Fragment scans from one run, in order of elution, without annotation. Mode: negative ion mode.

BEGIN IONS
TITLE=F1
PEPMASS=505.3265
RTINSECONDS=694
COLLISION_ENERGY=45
79.9576 18
95.9521 85
96.9601 98
98.9559 4
124.0078 5
130.0871 3
163.0056 48
164.0094 2
231.0677 100
232.0683 7
232.0762 3
233.0576 3
233.0624 7
299.1286 8
END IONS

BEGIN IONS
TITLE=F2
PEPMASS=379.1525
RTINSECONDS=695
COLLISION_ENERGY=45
95.9506 25
99.9247 70
116.9272 100
117.9290 55
125.0577 53
137.0641 24
179.0709 34
205.0862 65
205.1590 75
206.1610 56
221.1539 24
222.1541 28
228.1439 24
253.0851 28
END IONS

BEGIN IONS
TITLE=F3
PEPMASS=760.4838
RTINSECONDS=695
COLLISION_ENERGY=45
152.9955 14
241.2156 10
253.2141 12
255.2301 100
256.2339 14
269.2458 36
270.2498 7
279.2303 30
280.2337 7
281.2452 52
282.2492 14
283.2608 46
284.2639 9
295.2618 7
END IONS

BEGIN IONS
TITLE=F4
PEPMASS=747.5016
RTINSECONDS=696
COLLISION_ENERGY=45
78.9591 3
152.9949 9
171.0042 2
227.1984 2
241.2163 7
242.2200 1
253.2155 2
255.2305 100
256.2341 18
269.2439 3
281.2458 42
282.2483 8
283.2607 25
284.2646 5
END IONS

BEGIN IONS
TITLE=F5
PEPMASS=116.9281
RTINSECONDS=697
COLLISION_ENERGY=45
64.0614 4
66.9059 7
99.9257 100
101.9234 3
101.9298 4
102.0868 3
106.0049 3
116.9285 38
END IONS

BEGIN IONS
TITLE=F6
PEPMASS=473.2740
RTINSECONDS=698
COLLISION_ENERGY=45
189.1277 15
205.1582 93
206.1616 19
251.0822 15
252.0869 7
267.1125 56
268.1174 9
429.2150 4
441.2119 5
443.2294 6
457.2437 100
458.2473 35
459.2505 6
473.2748 18
END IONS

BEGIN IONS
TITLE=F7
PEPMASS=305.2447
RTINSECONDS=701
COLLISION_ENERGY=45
67.0357 100
81.9539 50
83.8744 78
85.0624 72
101.9483 62
142.1528 56
144.1582 78
201.2002 59
204.9322 50
216.1300 44
219.9395 47
221.1874 59
276.2647 50
286.1834 47
END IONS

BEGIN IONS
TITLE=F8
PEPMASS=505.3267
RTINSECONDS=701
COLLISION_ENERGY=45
79.9561 9
95.9522 57
96.9601 100
97.9477 5
106.9849 3
152.9962 5
159.0300 5
163.0059 16
191.0339 4
221.0811 4
231.0683 39
233.0645 5
271.0949 3
299.1279 5
END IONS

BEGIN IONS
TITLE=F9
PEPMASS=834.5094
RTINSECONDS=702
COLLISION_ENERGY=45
78.9592 8
152.9949 30
223.0007 5
241.0096 14
253.2142 11
255.2306 41
256.2348 7
279.2280 11
281.2448 39
282.2507 4
283.2611 100
284.2641 18
303.2295 4
329.2463 4
END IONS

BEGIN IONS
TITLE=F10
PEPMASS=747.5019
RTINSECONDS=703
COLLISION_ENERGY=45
78.9599 2
152.9951 11
227.1991 3
241.2157 14
253.2168 4
255.2305 100
256.2335 17
269.2480 2
270.2501 2
281.2458 42
282.2487 6
283.2621 25
284.2649 7
365.3739 2
END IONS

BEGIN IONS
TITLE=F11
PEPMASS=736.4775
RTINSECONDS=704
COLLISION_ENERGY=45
152.9950 7
196.0374 11
241.2135 25
242.2199 10
253.2147 100
254.2183 10
255.2285 17
269.2427 7
270.2488 8
281.2447 13
283.2612 33
284.2621 12
303.2296 36
304.2309 10
END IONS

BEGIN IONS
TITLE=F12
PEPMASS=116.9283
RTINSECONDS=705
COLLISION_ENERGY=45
53.1078 10
55.1648 12
57.7329 22
60.1539 10
64.1245 14
71.4562 13
99.9258 100
109.1198 11
END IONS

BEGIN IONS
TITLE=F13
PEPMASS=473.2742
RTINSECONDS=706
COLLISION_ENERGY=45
189.1285 17
205.1580 100
206.1620 24
251.0843 9
252.0905 16
267.1131 51
268.1130 4
268.1190 5
326.8689 4
443.2204 4
457.2429 89
458.2471 26
459.2471 5
473.2743 15
END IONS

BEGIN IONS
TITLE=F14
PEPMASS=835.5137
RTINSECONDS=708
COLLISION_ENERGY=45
78.9588 6
152.9946 27
223.0009 4
241.0094 12
253.2145 7
255.2308 27
256.2344 8
280.2357 2
281.2455 28
282.2485 9
283.2612 100
284.2646 19
285.2676 2
329.2459 3
END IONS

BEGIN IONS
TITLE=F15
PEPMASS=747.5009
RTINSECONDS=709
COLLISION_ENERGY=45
78.9596 3
152.9959 9
241.2151 14
242.2214 1
253.2155 3
255.2304 100
256.2331 17
257.2375 2
269.2457 4
281.2458 49
282.2490 9
283.2378 3
283.2615 28
284.2654 4
END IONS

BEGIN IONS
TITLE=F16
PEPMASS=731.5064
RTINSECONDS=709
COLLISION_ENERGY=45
152.9952 10
227.1979 4
228.2039 2
241.2157 8
253.2142 6
255.2307 100
256.2335 16
257.2358 2
269.2466 6
281.2458 18
282.2481 8
283.2617 6
351.3564 4
493.2858 3
END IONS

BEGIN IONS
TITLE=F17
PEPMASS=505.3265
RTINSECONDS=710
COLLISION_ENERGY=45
79.9580 9
95.9517 100
96.9601 64
124.0063 16
148.8923 8
150.0558 14
163.0053 20
205.1545 10
213.0612 10
214.0959 10
221.0854 16
231.0679 36
231.9959 14
281.2450 11
END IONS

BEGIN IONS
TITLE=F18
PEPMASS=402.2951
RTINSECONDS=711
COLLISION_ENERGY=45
54.9207 83
100.9319 100
117.9316 66
119.0491 54
161.0250 49
162.0738 43
199.0740 51
229.0676 46
END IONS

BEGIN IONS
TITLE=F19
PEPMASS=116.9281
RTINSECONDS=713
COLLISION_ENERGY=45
99.9259 100
100.9262 4
100.9312 3
101.9682 5
116.9287 31
END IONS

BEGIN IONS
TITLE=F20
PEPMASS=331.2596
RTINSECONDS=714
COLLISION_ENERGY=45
107.0521 37
109.9995 35
122.0411 100
123.0662 29
132.0206 63
144.0171 44
191.0715 31
203.0331 42
231.0952 29
262.8105 33
END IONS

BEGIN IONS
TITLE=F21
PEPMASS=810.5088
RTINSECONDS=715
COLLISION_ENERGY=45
78.9591 3
96.9703 2
116.9280 4
152.9956 25
279.2305 2
281.2469 2
282.2493 2
283.2608 100
284.2646 20
303.2295 15
304.2332 2
305.2445 11
420.2517 2
437.2568 2
END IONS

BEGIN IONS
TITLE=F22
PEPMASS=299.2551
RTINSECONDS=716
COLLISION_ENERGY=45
57.0730 79
58.0057 89
69.0031 57
71.0842 96
84.0877 75
118.9794 93
138.9224 100
145.0303 82
155.1718 54
162.0434 93
177.8039 93
217.7936 54
251.2606 75
273.2226 68
END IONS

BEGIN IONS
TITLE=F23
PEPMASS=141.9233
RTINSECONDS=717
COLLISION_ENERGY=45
52.5928 79
55.6551 79
67.8840 79
97.9341 100
99.9248 74
END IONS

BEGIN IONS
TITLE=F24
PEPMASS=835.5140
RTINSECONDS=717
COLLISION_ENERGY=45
78.9590 5
152.9952 30
223.0001 2
241.0092 6
255.2302 33
256.2345 6
279.2271 2
281.2448 31
282.2487 6
283.2608 100
284.2646 20
285.2570 3
329.2433 7
330.2478 2
END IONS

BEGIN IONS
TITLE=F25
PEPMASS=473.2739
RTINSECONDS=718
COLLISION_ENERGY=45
133.0283 5
189.1290 15
205.1583 100
206.1615 14
251.0799 9
252.0877 4
267.1132 28
268.1164 3
441.2136 5
443.2250 6
457.2432 79
458.2470 35
459.2512 5
473.2724 22
END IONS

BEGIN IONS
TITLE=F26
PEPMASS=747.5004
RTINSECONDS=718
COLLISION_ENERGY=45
78.9595 3
152.9949 8
227.2004 4
241.2157 15
242.2172 3
253.2155 2
255.2303 100
256.2334 13
257.2386 2
271.2247 2
281.2454 43
282.2492 11
283.2611 25
284.2645 4
END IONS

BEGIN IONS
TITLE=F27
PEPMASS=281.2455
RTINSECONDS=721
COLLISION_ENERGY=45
98.9622 37
106.0370 100
119.0256 37
125.0116 28
173.0983 43
254.0194 46
END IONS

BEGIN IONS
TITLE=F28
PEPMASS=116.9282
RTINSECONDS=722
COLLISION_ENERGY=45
99.9255 100
100.0762 4
100.9253 8
102.1267 3
116.9279 16
END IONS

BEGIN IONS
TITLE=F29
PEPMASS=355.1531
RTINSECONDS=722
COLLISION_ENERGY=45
81.0346 49
81.9543 59
116.9287 100
131.0618 57
165.0559 35
237.1950 30
END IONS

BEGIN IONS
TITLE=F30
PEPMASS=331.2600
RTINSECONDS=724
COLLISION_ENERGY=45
70.8774 100
76.0369 50
91.0305 45
131.0472 45
154.1266 42
183.0132 85
210.1943 82
233.0804 58
318.6561 70
326.2768 64
END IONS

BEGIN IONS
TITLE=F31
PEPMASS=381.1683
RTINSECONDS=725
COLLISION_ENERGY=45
96.9594 10
99.9238 6
100.9337 9
116.9283 100
116.9758 7
117.9256 7
167.0104 10
185.0955 12
186.0085 5
189.0715 6
207.0708 5
233.1094 5
253.0136 7
293.1814 6
END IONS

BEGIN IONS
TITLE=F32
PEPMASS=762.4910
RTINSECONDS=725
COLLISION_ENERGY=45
152.9967 17
196.0371 10
253.2120 12
253.2178 20
254.2208 10
255.2306 75
256.2331 26
259.2404 18
269.2470 33
279.2297 100
280.2310 21
281.2454 19
283.2590 28
303.2293 36
END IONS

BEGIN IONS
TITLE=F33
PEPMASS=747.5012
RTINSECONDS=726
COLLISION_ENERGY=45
78.9585 3
140.0118 2
152.9928 4
171.0075 3
227.2019 3
241.2111 7
241.2172 14
255.2302 100
256.2336 12
281.2461 40
282.2467 10
283.2592 21
284.2655 5
637.9079 3
END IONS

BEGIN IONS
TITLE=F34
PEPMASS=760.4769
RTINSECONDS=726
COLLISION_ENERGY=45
78.9585 9
152.9945 12
253.2146 100
254.2206 10
255.2293 62
256.2334 13
269.2454 37
270.2495 9
279.2299 72
280.2338 18
281.2460 31
283.2613 29
284.2660 9
303.2295 30
END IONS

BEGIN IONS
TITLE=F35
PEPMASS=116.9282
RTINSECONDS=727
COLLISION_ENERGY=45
54.9864 7
74.9262 7
95.9410 11
99.9259 100
100.1145 6
100.1204 13
100.9257 7
101.9240 10
116.9278 35
END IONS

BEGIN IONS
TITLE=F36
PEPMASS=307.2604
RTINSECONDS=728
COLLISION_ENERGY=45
58.6253 41
86.3344 41
93.6963 38
196.0182 100
END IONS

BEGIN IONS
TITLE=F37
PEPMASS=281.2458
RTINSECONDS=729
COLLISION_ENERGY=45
137.0413 54
177.9433 62
186.8785 100
197.0233 88
239.0368 92
END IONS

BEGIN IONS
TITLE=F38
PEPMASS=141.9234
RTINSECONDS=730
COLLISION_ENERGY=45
87.3436 50
95.6169 100
104.3018 62
116.6861 50
END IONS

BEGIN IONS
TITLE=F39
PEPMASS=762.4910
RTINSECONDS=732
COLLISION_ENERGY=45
140.0112 13
152.9946 11
196.0350 13
241.2149 16
253.2144 35
254.2174 15
255.2294 51
256.2334 16
269.2448 27
279.2297 100
280.2336 26
281.2462 32
283.2603 11
303.2293 57
END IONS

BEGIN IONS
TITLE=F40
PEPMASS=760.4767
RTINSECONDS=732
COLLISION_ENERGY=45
78.9591 11
152.9949 11
196.0368 18
253.2151 100
254.2198 14
255.2301 50
256.2335 11
269.2456 28
279.2296 76
280.2333 9
281.2447 53
282.2494 18
283.2604 37
303.2297 29
END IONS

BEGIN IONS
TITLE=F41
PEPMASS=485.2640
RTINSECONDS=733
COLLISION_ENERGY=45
96.9590 3
99.9260 20
100.9330 39
101.9333 6
102.9330 3
116.9284 100
117.0534 2
117.9283 7
117.9331 3
189.0508 2
205.1593 5
219.1761 3
283.2566 2
435.0636 2
END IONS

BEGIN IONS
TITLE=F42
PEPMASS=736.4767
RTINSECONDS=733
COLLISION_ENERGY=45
78.9596 9
140.0110 7
196.0368 7
241.2158 11
242.2185 7
255.2303 100
256.2337 17
257.2241 4
269.2448 6
277.2151 6
279.2285 20
280.2344 5
283.2605 11
301.2135 9
END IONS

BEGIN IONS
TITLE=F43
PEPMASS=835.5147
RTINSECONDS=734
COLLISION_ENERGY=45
78.9589 8
152.9951 24
163.8951 4
241.0094 8
255.2305 47
256.2337 10
279.2296 4
281.2456 26
282.2486 5
283.2613 100
284.2640 22
301.2114 4
329.2454 4
403.1278 5
END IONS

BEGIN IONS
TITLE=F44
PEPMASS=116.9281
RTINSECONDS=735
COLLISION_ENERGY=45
69.0771 13
84.9327 5
89.9441 5
99.9266 100
116.9275 33
END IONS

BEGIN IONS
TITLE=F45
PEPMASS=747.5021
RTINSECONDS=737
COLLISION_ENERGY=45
152.9921 4
227.2003 4
236.8622 3
241.2145 14
253.2135 3
255.2299 100
256.2337 14
257.2351 4
267.2317 2
269.2471 4
281.2452 43
282.2487 10
283.2597 19
284.2637 6
END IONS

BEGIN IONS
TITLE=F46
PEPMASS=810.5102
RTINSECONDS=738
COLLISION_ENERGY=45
78.9583 3
134.9873 1
152.9955 23
253.2150 1
255.2278 1
279.2245 2
281.2434 3
283.2611 100
284.2642 17
303.2300 8
304.2288 2
305.2453 8
306.2457 2
419.2502 2
END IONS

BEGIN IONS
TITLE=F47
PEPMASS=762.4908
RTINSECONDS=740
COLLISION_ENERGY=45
78.9590 9
241.2141 15
253.2152 38
254.2185 26
255.2300 29
256.2356 12
270.2462 9
279.2288 100
280.2349 20
281.2444 64
282.2475 17
283.2570 10
283.2663 14
303.2290 55
END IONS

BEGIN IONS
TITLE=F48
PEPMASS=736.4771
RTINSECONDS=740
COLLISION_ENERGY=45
122.0028 4
140.0114 7
196.0363 9
207.1427 4
241.2121 13
255.2308 100
256.2334 25
257.2258 7
269.2481 6
277.2122 5
278.2191 6
279.2294 19
283.2620 13
301.2139 19
END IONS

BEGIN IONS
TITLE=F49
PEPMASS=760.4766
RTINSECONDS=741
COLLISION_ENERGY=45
78.9589 12
152.9943 13
196.0378 15
253.2150 100
254.2190 11
255.2299 39
269.2444 18
279.2296 60
279.2349 19
280.2328 10
281.2456 46
281.2516 14
283.2606 16
303.2300 20
END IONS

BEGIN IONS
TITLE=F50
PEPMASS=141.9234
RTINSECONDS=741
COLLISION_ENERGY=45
58.9246 40
65.2383 29
97.9342 100
END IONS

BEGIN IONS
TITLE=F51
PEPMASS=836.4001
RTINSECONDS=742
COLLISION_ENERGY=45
78.9590 10
114.9485 7
152.9955 35
163.8957 11
241.0098 6
255.2269 15
255.2323 48
256.2353 13
281.2440 16
283.2621 100
284.2640 31
329.2433 9
331.2592 9
403.1345 8
END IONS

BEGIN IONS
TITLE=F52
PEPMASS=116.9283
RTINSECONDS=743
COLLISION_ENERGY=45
60.2020 7
75.7189 11
88.6806 6
94.3950 8
99.9261 100
100.9263 7
116.9298 36
END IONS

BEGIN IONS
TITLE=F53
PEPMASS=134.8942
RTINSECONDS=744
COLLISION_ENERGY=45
99.9231 100
99.9315 86
END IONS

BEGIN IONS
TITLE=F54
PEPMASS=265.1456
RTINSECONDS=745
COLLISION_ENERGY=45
95.9540 75
96.9593 100
139.0419 75
233.0982 75
END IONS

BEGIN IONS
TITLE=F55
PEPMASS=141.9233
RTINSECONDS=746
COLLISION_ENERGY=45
64.9407 49
99.9259 83
106.0027 43
118.0839 100
119.1426 80
END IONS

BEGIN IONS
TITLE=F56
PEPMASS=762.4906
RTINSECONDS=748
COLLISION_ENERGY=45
78.9590 16
253.2146 51
254.2154 27
254.2217 16
255.2306 46
256.2309 11
269.2394 12
269.2488 19
279.2311 100
280.2316 15
281.2451 86
282.2480 24
301.2134 27
303.2307 41
END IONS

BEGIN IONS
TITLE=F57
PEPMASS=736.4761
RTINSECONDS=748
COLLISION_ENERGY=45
78.9594 5
140.0101 4
196.0362 5
255.2305 100
256.2342 15
257.2238 5
269.2465 9
277.2155 7
279.2293 19
281.2411 4
283.2615 6
301.2132 10
351.3594 3
733.7613 4
END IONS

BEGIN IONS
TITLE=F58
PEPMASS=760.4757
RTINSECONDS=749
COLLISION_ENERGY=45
152.9949 8
196.0376 26
241.2190 7
253.2155 96
254.2153 20
255.2273 18
255.2339 14
269.2460 14
279.2296 44
281.2449 100
282.2502 10
283.2581 21
301.2111 9
303.2297 18
END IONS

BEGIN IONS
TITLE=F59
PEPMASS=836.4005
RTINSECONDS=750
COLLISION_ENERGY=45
78.9599 21
152.9957 38
163.8970 17
164.9047 8
178.8831 9
179.8885 9
241.0128 9
255.2310 100
256.2317 11
281.2455 19
282.2497 9
283.2610 99
284.2675 42
403.1269 21
END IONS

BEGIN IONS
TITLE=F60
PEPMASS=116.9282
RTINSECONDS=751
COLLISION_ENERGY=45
99.9220 41
99.9258 95
112.8678 29
112.9903 29
116.9274 100
END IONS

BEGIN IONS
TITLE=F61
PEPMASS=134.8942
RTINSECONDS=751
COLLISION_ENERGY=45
81.6023 100
134.8936 86
END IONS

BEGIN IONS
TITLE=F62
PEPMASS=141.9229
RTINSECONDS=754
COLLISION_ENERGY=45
61.1974 47
64.8503 47
66.1180 100
END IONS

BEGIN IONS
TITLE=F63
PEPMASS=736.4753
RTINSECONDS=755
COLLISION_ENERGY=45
140.0114 12
196.0361 16
241.2163 14
242.2226 5
245.1479 5
255.2305 100
256.2361 17
257.2249 15
269.2511 4
277.2152 5
279.2310 25
281.2471 8
284.2714 5
301.2131 8
END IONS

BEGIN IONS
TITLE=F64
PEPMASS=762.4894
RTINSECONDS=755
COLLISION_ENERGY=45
78.9595 12
152.9969 18
253.2152 20
255.2292 33
256.2310 12
269.2440 17
279.2291 33
280.2316 21
281.2464 100
282.2497 31
283.2618 11
284.2507 12
301.2108 31
303.2345 25
END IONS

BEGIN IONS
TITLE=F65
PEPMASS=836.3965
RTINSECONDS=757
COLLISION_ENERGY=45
152.9945 48
163.8967 13
241.0096 7
255.2306 66
256.2336 10
279.2272 9
281.2457 27
283.2603 100
284.2624 16
285.2667 6
301.2152 10
329.2432 11
403.1312 16
419.2492 7
END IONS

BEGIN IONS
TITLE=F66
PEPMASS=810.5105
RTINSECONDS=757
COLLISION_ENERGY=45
78.9590 5
152.9956 27
222.0433 3
253.2157 3
279.2296 4
280.2353 3
281.2436 5
283.2611 100
284.2650 15
303.2278 4
305.2380 3
305.2450 6
437.2622 4
501.3170 3
END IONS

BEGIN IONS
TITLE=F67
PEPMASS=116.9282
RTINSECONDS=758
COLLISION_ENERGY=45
56.0874 14
82.1038 13
99.9256 100
100.0995 14
100.1369 12
100.9249 31
116.9298 11
END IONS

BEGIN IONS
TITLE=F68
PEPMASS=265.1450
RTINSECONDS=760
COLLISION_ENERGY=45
79.9566 75
95.9526 95
96.9598 70
97.9479 75
121.0033 100
141.1668 95
END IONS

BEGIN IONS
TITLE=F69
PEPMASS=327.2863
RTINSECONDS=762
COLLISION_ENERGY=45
59.0901 29
81.0693 39
119.9911 49
120.0539 41
123.8607 100
162.8513 39
172.7990 39
224.2082 31
237.2152 29
248.0448 47
267.0784 41
END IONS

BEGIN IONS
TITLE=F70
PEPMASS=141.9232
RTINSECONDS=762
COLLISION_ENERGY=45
57.8712 100
70.5071 70
96.9627 95
97.9327 90
END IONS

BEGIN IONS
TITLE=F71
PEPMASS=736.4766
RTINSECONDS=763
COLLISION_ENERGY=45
78.9587 6
140.0103 6
196.0379 7
241.2152 14
255.2297 100
256.2338 20
257.2263 7
258.2278 3
269.2460 8
279.2294 12
281.2462 4
283.2608 6
284.2617 4
301.2142 10
END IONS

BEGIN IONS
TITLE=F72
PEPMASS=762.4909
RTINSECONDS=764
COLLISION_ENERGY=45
78.9589 8
152.9946 12
253.2155 16
255.2307 51
256.2333 7
257.2268 11
269.2445 17
279.2296 24
281.2449 100
282.2480 32
283.2569 13
283.2639 10
295.2620 7
301.2131 14
END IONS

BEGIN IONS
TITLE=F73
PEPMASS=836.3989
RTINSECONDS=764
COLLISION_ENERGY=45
78.9587 10
134.9849 5
152.9951 26
241.0083 8
255.2299 65
256.2337 11
281.2454 28
282.2497 6
283.2612 100
284.2645 34
301.2138 12
329.2443 7
331.2614 6
403.1296 8
END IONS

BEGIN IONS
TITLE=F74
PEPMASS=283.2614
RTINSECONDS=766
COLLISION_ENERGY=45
75.0082 20
106.9375 26
145.0650 22
145.9968 21
167.8448 33
183.0172 17
233.8749 17
236.7293 100
253.0592 28
275.8197 27
END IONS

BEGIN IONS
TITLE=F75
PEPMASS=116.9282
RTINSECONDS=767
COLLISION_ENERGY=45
83.9311 4
99.9258 100
100.9265 10
101.9313 9
116.9278 20
END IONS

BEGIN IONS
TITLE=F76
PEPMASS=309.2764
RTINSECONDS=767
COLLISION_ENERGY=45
95.9521 33
96.9601 91
119.0477 44
120.0532 26
133.0649 28
172.9297 26
183.0161 100
213.0289 35
294.0058 33
END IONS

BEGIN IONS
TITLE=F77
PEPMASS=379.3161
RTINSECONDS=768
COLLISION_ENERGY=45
110.0674 38
116.9259 48
129.0730 48
147.0424 33
149.0617 43
149.0965 50
163.0405 40
181.0518 93
202.1004 67
203.1040 52
207.0645 100
249.1523 50
253.0471 38
END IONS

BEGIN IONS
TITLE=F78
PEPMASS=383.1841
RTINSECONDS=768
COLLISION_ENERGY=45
95.9498 96
99.9239 58
116.9263 100
131.0447 61
166.0330 61
249.0764 45
END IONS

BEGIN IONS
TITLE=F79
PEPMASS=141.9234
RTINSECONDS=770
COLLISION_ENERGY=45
64.4084 84
72.8578 64
79.8622 96
101.9242 60
108.5676 100
108.6648 76
END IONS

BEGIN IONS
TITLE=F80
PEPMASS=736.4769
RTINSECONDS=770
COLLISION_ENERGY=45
78.9596 8
140.0123 8
152.9926 5
196.0391 7
241.2138 10
242.2197 7
255.2308 100
256.2330 22
257.2237 13
257.2323 5
284.9824 5
301.2138 11
302.2165 8
629.1409 5
END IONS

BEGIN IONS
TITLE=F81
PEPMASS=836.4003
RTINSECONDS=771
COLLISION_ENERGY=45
78.9602 10
152.9952 47
153.0008 12
163.8962 9
179.8936 11
219.9203 10
255.2305 100
256.2353 28
257.2269 14
281.2431 18
283.2626 99
284.2653 29
301.2140 10
403.1293 24
END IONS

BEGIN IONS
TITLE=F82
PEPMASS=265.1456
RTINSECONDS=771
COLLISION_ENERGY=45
95.9526 100
96.9570 23
96.9608 29
END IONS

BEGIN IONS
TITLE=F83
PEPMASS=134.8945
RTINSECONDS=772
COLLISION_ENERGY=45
99.9261 100
END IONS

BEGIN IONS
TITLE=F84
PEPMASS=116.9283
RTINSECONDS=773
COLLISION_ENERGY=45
99.9257 100
100.0730 28
109.1362 12
116.9303 8
END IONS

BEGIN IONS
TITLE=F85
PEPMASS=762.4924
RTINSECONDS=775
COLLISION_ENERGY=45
178.0257 5
203.1754 6
253.2123 5
255.2304 33
256.2353 7
257.2263 8
269.2419 7
279.2284 5
281.2458 100
281.7567 7
282.2474 30
301.2165 18
360.0005 6
397.3912 7
END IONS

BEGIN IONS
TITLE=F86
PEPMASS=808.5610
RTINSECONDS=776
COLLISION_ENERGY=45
95.9549 4
100.9359 8
152.9954 31
279.2320 7
283.2619 100
284.2654 11
303.2305 6
470.2703 8
500.3080 31
501.3127 9
502.3109 6
503.3271 6
742.5198 4
754.5217 9
END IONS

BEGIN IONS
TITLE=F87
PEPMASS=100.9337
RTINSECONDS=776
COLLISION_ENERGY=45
53.9356 100
55.1136 45
100.9348 33
END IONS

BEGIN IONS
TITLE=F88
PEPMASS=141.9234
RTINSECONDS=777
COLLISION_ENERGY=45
53.5618 100
58.9357 36
71.4024 44
84.0539 77
99.9279 90
END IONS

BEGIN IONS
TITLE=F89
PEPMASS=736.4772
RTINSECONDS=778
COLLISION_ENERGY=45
140.0121 14
196.0355 9
255.2306 100
256.2372 17
257.2262 10
269.2443 9
273.1139 3
279.2249 7
281.2450 5
283.2587 7
284.2661 3
298.0243 3
301.2169 17
302.2222 4
END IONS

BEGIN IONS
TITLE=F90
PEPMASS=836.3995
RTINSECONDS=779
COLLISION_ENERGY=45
78.9600 11
152.9942 29
163.8981 10
164.9042 8
179.8916 10
233.9597 8
253.2169 9
255.2315 100
279.2296 12
282.2508 8
283.2611 83
284.2659 16
301.2125 12
403.1304 18
END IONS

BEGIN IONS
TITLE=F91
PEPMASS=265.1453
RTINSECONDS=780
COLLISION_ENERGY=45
50.5042 83
96.4253 65
96.9590 100
END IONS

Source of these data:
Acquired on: Waters SYNAPT G2-S
